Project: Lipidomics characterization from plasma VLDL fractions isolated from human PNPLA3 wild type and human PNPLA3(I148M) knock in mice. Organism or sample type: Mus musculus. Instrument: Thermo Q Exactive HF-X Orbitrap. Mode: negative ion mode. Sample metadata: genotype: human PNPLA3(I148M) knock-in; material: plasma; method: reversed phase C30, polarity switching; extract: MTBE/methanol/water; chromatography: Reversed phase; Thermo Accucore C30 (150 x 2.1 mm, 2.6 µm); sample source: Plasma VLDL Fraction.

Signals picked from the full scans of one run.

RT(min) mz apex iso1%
2.03 582.9088 4.3e4 -
2.05 247.7948 4.2e4 -
2.06 283.1916 6.5e4 -
2.06 249.9640 5.1e4 -
2.06 239.9029 4.6e4 -
2.09 285.9091 5.7e4 -
2.09 460.8921 4.3e4 -
2.11 421.2271 1.7e5 28
2.11 224.9720 9.6e4 -
2.11 249.2140 6.4e4 -
2.11 656.8229 5.6e4 -
2.12 359.9026 5.6e4 -
2.14 304.9144 6.4e4 -
2.14 446.9061 6.2e4 -
2.15 230.9559 9.4e4 -
2.15 249.1183 6.8e4 -
2.17 472.9358 8.0e4 -
2.17 297.1532 6.0e4 -
2.17 448.0420 4.5e4 -
2.18 378.9329 1.4e5 -
2.18 349.8734 8.6e4 -
2.18 552.9424 5.8e4 -
2.18 486.9524 5.8e4 -
2.18 492.8564 4.5e4 -
2.20 224.9759 9.3e4 -
2.20 480.9611 5.8e4 -
2.20 237.9306 5.3e4 -
2.20 230.0415 4.7e4 -
2.21 508.8936 6.4e4 -
2.23 654.8255 6.7e4 -
2.23 331.9730 6.1e4 -
2.26 250.1453 5.9e4 -
2.27 472.9110 4.1e4 -
2.30 249.0234 1.2e5 -
2.32 238.0079 1.3e5 -
2.32 250.1603 6.5e4 -
2.32 247.7948 5.5e4 -
2.32 610.8424 4.3e4 -
2.33 248.9377 1.2e5 -
2.33 248.7298 8.3e4 -
2.33 244.0552 5.3e4 -
2.35 224.9760 7.5e4 -
2.35 224.8947 5.6e4 -
2.36 225.9083 1.1e5 -
2.36 226.8007 4.6e4 -
2.39 844.9475 6.9e4 -
2.41 480.9598 6.1e4 -
2.41 346.9971 5.6e4 -
2.42 245.9889 4.6e4 -
2.44 490.8588 5.9e4 -
2.44 356.9138 5.5e4 -
2.45 227.9064 8.3e4 -
2.45 235.9192 5.5e4 -
2.45 396.8914 4.7e4 -
2.45 481.9240 4.2e4 -
2.47 236.9294 8.7e4 -
2.47 394.8908 5.3e4 -
2.47 582.9086 4.5e4 -
2.47 616.8700 4.1e4 -
2.48 326.1877 1.5e5 -
2.50 424.8885 1.4e5 -
2.50 222.8976 9.0e4 -
2.51 285.9091 7.5e4 -
2.51 304.9143 6.4e4 -
2.51 492.8558 6.0e4 -
2.51 642.8069 5.6e4 -
2.51 522.9103 5.3e4 -
2.51 249.9640 4.9e4 -
2.51 262.9896 4.7e4 -
2.51 542.8535 4.3e4 -
2.53 485.1398 8.5e4 -
2.53 426.8862 6.9e4 -
2.53 224.8950 6.6e4 -
2.53 348.8825 5.7e4 -
2.54 540.9236 4.5e4 -
2.54 239.9028 4.1e4 -
2.56 357.9045 9.5e4 -
2.57 244.0555 5.1e4 -
2.59 248.9403 1.9e5 -
2.60 248.9494 2.0e5 -
2.60 247.1054 7.7e4 -
2.60 229.0505 5.7e4 -
2.62 380.9310 7.5e4 -
2.62 458.8946 6.8e4 -
2.62 590.8974 4.5e4 -
2.63 224.9720 1.1e5 -
2.63 506.8717 5.0e4 -
2.65 294.9538 5.1e4 -
2.66 253.0826 5.4e4 -
2.68 249.0057 1.9e5 -
2.68 264.1610 1.7e5 -
2.68 610.8424 5.9e4 -
2.68 262.9895 5.5e4 -
2.68 247.7947 5.1e4 -
2.71 256.9553 1.3e5 -
2.71 236.9297 9.9e4 -
2.71 250.9805 5.9e4 -
2.71 534.8657 5.5e4 -
2.72 378.1537 5.5e4 -
2.75 248.9449 1.8e5 -
2.75 235.9193 6.5e4 -
2.75 242.1764 5.3e4 -
2.77 346.9970 5.5e4 -
2.77 460.8914 5.1e4 -
2.77 304.9143 4.5e4 -
2.78 331.9730 6.7e4 -
2.78 426.8862 6.3e4 -
2.80 393.9432 5.6e4 -
2.80 486.9524 5.6e4 -
2.80 248.8261 5.1e4 -
2.83 249.0019 1.9e5 -
2.83 224.9760 8.0e4 -
2.83 514.9214 7.4e4 -
2.83 301.5249 4.8e4 -
2.83 590.8974 4.7e4 -
2.84 602.8532 6.7e4 -
2.84 534.9312 6.0e4 -
2.84 586.8375 5.3e4 -
2.84 505.9037 4.6e4 -
2.90 362.8759 7.3e4 -
2.90 540.9234 6.1e4 -
2.90 561.8784 4.6e4 -
2.90 642.8069 4.6e4 -
2.92 348.8572 7.3e4 -
2.92 576.8830 4.7e4 -
2.93 380.9311 7.2e4 -
2.93 508.8935 6.1e4 -
2.93 542.8537 5.4e4 -
2.95 249.1186 6.4e4 -
2.96 208.0725 7.6e4 -
2.98 384.9357 8.0e4 -
2.98 456.8979 6.1e4 -
2.98 247.7946 4.9e4 -
2.99 339.2002 1.5e5 -
2.99 492.8562 5.8e4 -
2.99 490.8583 4.4e4 -
3.01 522.9102 5.2e4 -
3.01 301.5256 4.9e4 -
3.02 249.9638 5.9e4 -
3.05 249.1168 6.8e4 -
3.05 346.9969 5.6e4 -
3.07 311.0478 4.4e4 -
3.08 486.9524 5.7e4 -
3.09 652.8285 8.0e4 -
3.09 348.8826 6.5e4 -
3.09 236.9295 6.3e4 -
3.09 586.8379 4.2e4 -
3.11 472.9110 7.4e4 -
3.11 844.9482 5.8e4 -
3.11 634.8802 5.2e4 -
3.12 642.8066 6.1e4 -
3.14 244.0553 6.3e4 -
3.14 226.8005 4.5e4 -
3.15 250.9804 6.4e4 -
3.15 316.9608 4.4e4 -
3.17 248.9366 9.6e4 -
3.18 346.9971 6.0e4 -
3.20 294.9539 5.8e4 -
3.20 494.8530 5.1e4 -
3.21 279.0095 4.7e4 -
3.23 532.9306 4.4e4 -
3.24 485.3384 1.4e5 -
3.30 239.9029 5.0e4 -
3.32 371.8763 9.7e4 -
3.32 262.9895 5.7e4 -
3.32 452.9231 5.6e4 -
3.32 505.9033 5.3e4 -
3.33 371.1190 6.6e4 -
3.33 390.8217 6.0e4 -
3.35 576.8827 6.5e4 -
3.35 229.0508 6.4e4 -
3.35 548.9475 5.6e4 -
3.35 544.8481 4.4e4 -
3.35 632.8833 4.1e4 -
3.36 249.0404 2.0e5 -
3.36 224.9741 1.0e5 -
3.36 316.0961 6.1e4 -
3.38 513.3694 1.2e5 -
3.38 642.8071 9.0e4 -
3.38 316.9608 5.2e4 -
3.38 472.9111 4.6e4 -
3.41 392.8198 8.2e4 -
3.41 634.8810 5.5e4 -
3.41 247.7951 4.9e4 -
3.42 346.9971 6.8e4 -
3.42 590.8975 6.5e4 -
3.42 506.8723 5.5e4 -
3.44 236.9299 1.6e5 -
3.44 285.9093 7.7e4 -
3.44 610.8426 6.9e4 -
3.44 508.8933 6.1e4 -
3.44 242.1765 5.9e4 -
3.44 616.8698 5.6e4 -
3.45 304.9144 7.0e4 -
3.45 556.8712 5.3e4 -
3.48 480.9607 5.5e4 -
3.48 301.5251 4.8e4 -
3.50 248.9395 2.0e5 -
3.50 484.3325 8.0e4 -
3.51 348.8572 6.4e4 -
3.51 540.9238 5.7e4 -
3.53 505.9032 4.5e4 -
3.54 634.8807 5.9e4 -
3.54 514.8939 5.4e4 -
3.54 587.9061 5.0e4 -
3.54 590.8319 4.1e4 -
3.56 588.8349 5.7e4 -
3.56 371.1189 5.1e4 -
3.57 522.9103 5.9e4 -
3.57 506.8724 5.2e4 -
3.59 602.8534 6.5e4 -
3.59 239.9029 4.1e4 -
3.60 250.9805 7.3e4 -
3.60 357.0911 5.8e4 -
3.62 222.8975 5.4e4 -
3.62 230.0416 5.1e4 -
3.62 304.9143 4.9e4 -
3.63 356.8882 6.4e4 -
3.63 460.8919 5.8e4 -
3.65 350.2706 1.9e5 -
3.65 248.7302 1.0e5 -
3.65 486.9520 5.6e4 -
3.65 312.9203 5.3e4 -
3.66 249.0144 8.3e4 -
3.68 540.9240 6.1e4 -
3.69 201.0989 5.1e4 -
3.71 248.8295 7.3e4 -
3.71 586.8379 7.2e4 -
3.71 242.1765 6.7e4 -
3.72 229.0508 6.2e4 -
3.74 542.8532 6.4e4 -
3.74 235.9192 6.1e4 -
3.77 472.9106 6.4e4 -
3.77 548.8827 5.0e4 -
3.80 239.0671 4.2e4 -
3.81 494.8528 5.1e4 -
3.84 588.8353 6.1e4 -
3.86 229.0080 8.1e4 -
3.86 658.8198 7.5e4 -
3.86 480.9607 6.8e4 -
3.86 249.9638 5.7e4 -
3.86 490.8584 5.2e4 -
3.86 632.8831 4.6e4 -
3.87 680.4151 1.4e5 36
3.87 224.9699 1.2e5 -
3.87 390.8219 5.5e4 -
3.87 236.1057 4.2e4 -
3.89 844.9480 9.0e4 -
3.89 248.9283 4.7e4 -
3.90 248.9374 1.2e5 -
3.92 446.9063 7.7e4 -
3.92 219.0983 6.1e4 -
3.92 272.0509 6.1e4 -
3.93 248.7303 7.6e4 -
3.95 481.9230 4.5e4 -
3.96 638.8133 7.5e4 -
3.96 426.8862 6.4e4 -
3.98 376.0680 4.7e4 -
3.99 486.9520 6.2e4 -
3.99 249.2193 4.6e4 -
4.00 272.8988 6.6e4 -
4.00 244.0550 5.5e4 -
4.00 239.0671 5.4e4 -
4.00 243.0603 4.6e4 -
4.02 272.0506 7.0e4 -
4.02 602.8537 5.8e4 -
4.02 312.9199 5.7e4 -
4.03 294.1792 4.8e4 -
4.05 362.9416 8.1e4 -
4.05 540.9237 6.3e4 -
4.06 584.8411 5.1e4 -
4.08 262.9895 6.5e4 -
4.08 301.5256 5.2e4 -
4.09 248.8315 6.9e4 -
4.09 247.7949 5.9e4 -
4.09 225.7954 4.8e4 -
4.11 349.8733 6.6e4 -
4.12 224.9736 1.0e5 -
4.12 331.9731 6.6e4 -
4.12 334.0264 4.7e4 -
4.14 634.8809 5.9e4 -
4.14 534.8665 5.9e4 -
4.15 204.9563 5.4e4 -
4.17 472.9113 4.1e4 -
4.18 610.8425 7.0e4 -
4.18 506.8717 6.5e4 -
4.18 251.0916 5.4e4 -
4.20 348.8826 6.1e4 -
4.20 514.8938 5.9e4 -
4.20 585.9099 4.5e4 -
4.21 248.8266 7.6e4 -
4.21 239.0671 5.8e4 -
4.23 224.9708 1.0e5 -
4.24 212.9648 5.9e4 -
4.24 316.0963 5.3e4 -
4.24 572.8223 4.8e4 -
4.26 229.0508 6.0e4 -
4.29 390.8218 4.4e4 -
4.30 494.8527 6.7e4 -
4.32 338.2707 1.6e5 -
4.38 285.9092 6.9e4 -
4.38 504.8768 5.4e4 -
4.39 247.1055 6.6e4 -
4.39 576.8822 6.2e4 -
4.41 230.9560 7.6e4 -
4.41 219.0983 5.5e4 -
4.41 316.0966 5.0e4 -
4.41 554.9389 4.2e4 -
4.42 346.9970 6.5e4 -
4.42 230.0416 4.9e4 -
4.44 231.0486 4.7e4 -
4.44 253.0825 4.7e4 -
4.45 508.8683 4.7e4 -
4.47 212.9648 5.3e4 -
4.48 250.1601 7.3e4 -
4.48 247.7948 7.1e4 -
4.48 371.1189 6.1e4 -
4.48 380.9310 5.8e4 -
4.48 272.8988 5.0e4 -
4.50 844.9482 6.8e4 -
4.50 540.9234 6.5e4 -
4.50 490.8584 5.5e4 -
4.51 371.8762 7.2e4 -
4.51 227.9062 6.9e4 -
4.53 357.9045 8.0e4 -
4.53 632.8832 5.2e4 -
4.54 556.8714 8.7e4 -
4.54 494.8526 6.2e4 -
4.54 571.8933 5.4e4 -
4.55 494.8717 4.2e4 -
4.55 548.9475 4.1e4 -
4.57 250.9807 7.6e4 -
4.58 224.9690 9.9e4 -
4.58 616.8698 8.3e4 -
4.58 548.8822 5.4e4 -
4.58 503.9067 5.2e4 -
4.60 534.8666 5.9e4 -
4.60 607.8515 4.2e4 -
4.61 326.2704 8.9e4 -
4.61 638.8128 6.0e4 -
4.61 505.9034 5.4e4 -
4.63 227.0281 7.6e4 -
4.63 573.8910 4.3e4 -
4.64 642.8068 7.5e4 -
4.64 348.8574 7.1e4 -
4.64 235.9192 6.2e4 -
4.64 426.8864 6.0e4 -
4.64 390.8217 5.8e4 -
4.64 576.8827 5.8e4 -
4.64 561.8777 5.5e4 -
4.66 312.9200 5.8e4 -
4.66 301.5254 5.1e4 -
4.67 634.8805 7.3e4 -
4.67 229.0081 6.3e4 -
4.67 472.9107 5.9e4 -
4.69 362.8759 5.8e4 -
4.70 384.9357 9.3e4 -
4.70 272.0506 5.5e4 -
4.72 514.8940 6.5e4 -
4.72 574.8186 5.1e4 -
4.73 262.9896 7.5e4 -
4.75 508.8925 7.4e4 -
4.75 249.9635 6.9e4 -
4.75 460.8918 4.9e4 -
4.76 331.9731 5.5e4 -
4.76 304.9142 4.3e4 -
4.78 249.0013 2.0e5 -
4.81 227.0281 8.0e4 -
4.81 348.8825 6.7e4 -
4.81 229.0505 6.4e4 -
4.82 456.8978 7.3e4 -
4.84 540.9235 6.9e4 -
4.84 311.1692 6.6e4 -
4.84 668.8417 5.7e4 -
4.85 452.9232 4.9e4 -
4.85 230.0414 4.7e4 -
4.87 224.9710 1.3e5 -
4.87 552.9422 1.1e5 -
4.87 480.9606 7.9e4 -
4.87 242.1765 6.3e4 -
4.87 621.8680 6.2e4 -
4.88 346.8842 6.2e4 -
4.88 504.8778 4.9e4 -
4.88 584.8409 4.8e4 -
4.88 519.9189 4.3e4 -
4.90 514.9213 9.9e4 -
4.90 248.8302 8.5e4 -
4.90 600.9194 6.0e4 -
4.90 566.8918 4.8e4 -
4.91 472.9114 5.3e4 -
4.91 573.8906 5.0e4 -
4.93 230.9559 7.7e4 -
4.93 371.1189 6.0e4 -
4.93 272.0509 5.7e4 -
4.93 548.8827 5.7e4 -
4.94 248.9494 1.9e5 -
4.94 249.1182 8.1e4 -
4.94 636.8774 7.6e4 -
4.96 244.0554 6.4e4 -
4.96 243.0605 5.0e4 -
